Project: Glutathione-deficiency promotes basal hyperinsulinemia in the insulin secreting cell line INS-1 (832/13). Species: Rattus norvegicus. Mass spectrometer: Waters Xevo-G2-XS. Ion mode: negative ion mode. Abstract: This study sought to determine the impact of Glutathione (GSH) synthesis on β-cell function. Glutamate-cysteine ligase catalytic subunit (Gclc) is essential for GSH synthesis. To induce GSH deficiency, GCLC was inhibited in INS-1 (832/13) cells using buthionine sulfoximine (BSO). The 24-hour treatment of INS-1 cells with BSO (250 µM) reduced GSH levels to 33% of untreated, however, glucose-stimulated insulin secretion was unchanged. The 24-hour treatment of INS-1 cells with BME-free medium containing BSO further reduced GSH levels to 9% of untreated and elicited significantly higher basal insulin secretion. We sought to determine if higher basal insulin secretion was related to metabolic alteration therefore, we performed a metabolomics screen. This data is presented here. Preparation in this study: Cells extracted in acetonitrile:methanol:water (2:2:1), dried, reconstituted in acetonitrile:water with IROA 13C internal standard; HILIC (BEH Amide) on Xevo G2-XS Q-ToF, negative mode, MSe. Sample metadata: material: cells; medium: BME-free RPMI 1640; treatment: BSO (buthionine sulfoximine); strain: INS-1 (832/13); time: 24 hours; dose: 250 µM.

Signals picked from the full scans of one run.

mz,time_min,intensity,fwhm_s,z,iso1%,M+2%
771.799,0.61,2.3e4,1,-,-,-
295.264,0.61,1.9e4,2,-,-,-
787.457,0.61,1.8e4,2,1,42,-
1123.760,0.61,1.7e4,2,-,-,-
779.488,0.61,1.5e4,2,1,56,-
467.264,0.61,1.3e4,1,-,-,-
776.541,0.61,1.3e4,2,-,-,-
1171.758,0.61,1.3e4,2,1,56,-
1121.742,0.61,1.3e4,2,1,61,-
1147.758,0.61,1.2e4,2,1,57,-
297.280,0.61,1.2e4,2,-,-,-
1169.742,0.61,1.2e4,2,1,64,-
1145.744,0.61,1.2e4,2,1,68,-
803.488,0.61,9.6e3,2,-,-,-
764.456,0.61,6.9e3,5,-,-,-
777.472,0.61,5.6e3,4,-,-,-
827.490,0.61,5.3e3,2,-,-,-
828.490,0.61,5.3e3,3,-,-,-
425.126,0.61,5.2e3,7,-,-,-
756.500,0.61,5.2e3,2,-,-,-
589.517,0.62,6.9e4,2,1,36,7
587.500,0.62,5.9e4,2,1,37,-
585.486,0.62,5.2e4,2,1,30,-
279.536,0.62,5.2e4,1,-,-,-
609.484,0.62,2.5e4,2,1,39,29
583.470,0.62,2.3e4,2,1,36,-
633.484,0.62,2.3e4,1,-,-,-
1125.774,0.62,2.1e4,2,1,60,-
605.456,0.62,1.8e4,2,1,40,-
393.226,0.62,1.5e4,1,-,-,-
607.469,0.62,1.4e4,2,1,39,-
631.469,0.62,1.1e4,2,-,-,-
635.497,0.62,8.0e3,1,-,-,-
533.200,0.62,8.0e3,1,-,-,-
412.209,0.62,7.9e3,2,-,-,-
1143.725,0.62,7.4e3,2,-,-,-
371.221,0.62,6.9e3,2,-,-,-
1119.727,0.62,6.9e3,4,1,69,-
653.459,0.62,6.1e3,1,-,-,-
435.355,0.62,5.4e3,2,-,-,-
291.232,0.62,5.0e3,2,-,-,-
903.485,0.62,4.7e3,4,-,-,-
351.251,0.62,3.5e4,3,1,21,-
368.242,0.62,2.4e4,3,-,-,-
581.453,0.62,2.2e4,2,1,40,-
1097.744,0.62,1.6e4,5,1,64,-
349.234,0.62,1.5e4,3,1,22,-
259.241,0.62,1.2e4,2,-,-,-
470.212,0.62,1.1e4,2,-,-,-
347.220,0.62,9.6e3,3,-,-,-
880.499,0.62,9.5e3,5,1,58,-
1095.718,0.62,7.2e3,3,1,74,-
436.295,0.62,7.2e3,2,-,-,-
878.483,0.62,6.7e3,5,1,66,-
164.015,0.62,6.1e3,3,-,-,-
876.465,0.62,5.7e3,4,1,69,-
867.744,0.62,5.6e3,2,1,47,-
888.508,0.62,4.8e3,3,1,82,-
559.468,0.63,6.3e4,3,1,31,-
557.453,0.63,3.4e4,3,1,35,-
258.240,0.63,1.1e4,4,-,-,-
555.438,0.63,8.7e3,4,-,-,-
187.096,0.63,6.7e3,5,-,-,-
340.208,0.63,3.0e4,4,-,-,-
180.033,0.63,2.3e4,2,-,-,-
146.964,0.63,8.6e3,3,-,-,-
839.710,0.63,6.0e3,3,1,54,-
547.468,0.63,5.2e3,4,-,-,-
137.023,0.64,6.2e4,2,1,7,-
93.033,0.64,2.5e4,2,-,-,-
793.785,0.65,2.3e4,3,-,-,-
171.012,0.65,1.9e4,2,-,-,-
791.773,0.65,1.7e4,3,-,-,-
174.022,0.65,6.6e3,2,-,-,-
529.422,0.65,5.4e3,3,1,44,-
156.995,0.65,4.9e3,2,-,-,-
253.377,0.66,9.3e3,1,-,-,-
256.525,0.66,4.0e4,2,-,-,-
531.437,0.66,2.0e4,4,1,32,-
255.680,0.66,2.0e4,1,-,-,-
258.243,0.66,9.9e3,2,-,-,-
1073.740,0.66,9.8e3,5,1,61,-
811.679,0.66,9.5e3,2,1,56,-
1071.727,0.66,8.0e3,4,1,54,-
1069.711,0.66,7.4e3,3,1,68,-
549.428,0.66,6.6e3,3,-,-,-
1047.734,0.66,6.5e3,2,1,61,-
254.218,0.67,4.9e4,2,-,-,-
337.234,0.67,4.6e4,4,1,19,-
519.439,0.67,1.1e4,3,1,34,-
601.444,0.67,9.6e3,3,1,34,-
373.202,0.67,7.5e3,3,-,-,-
1049.742,0.67,7.4e3,3,1,55,-
503.408,0.67,7.4e3,3,1,38,-
320.189,0.67,6.8e3,4,-,-,-
1051.758,0.67,6.6e3,3,1,45,-
1047.721,0.67,6.1e3,4,1,66,-
783.650,0.67,4.9e3,3,-,-,-
505.422,0.67,6.5e4,3,1,27,5
227.473,0.67,3.5e4,3,-,-,-
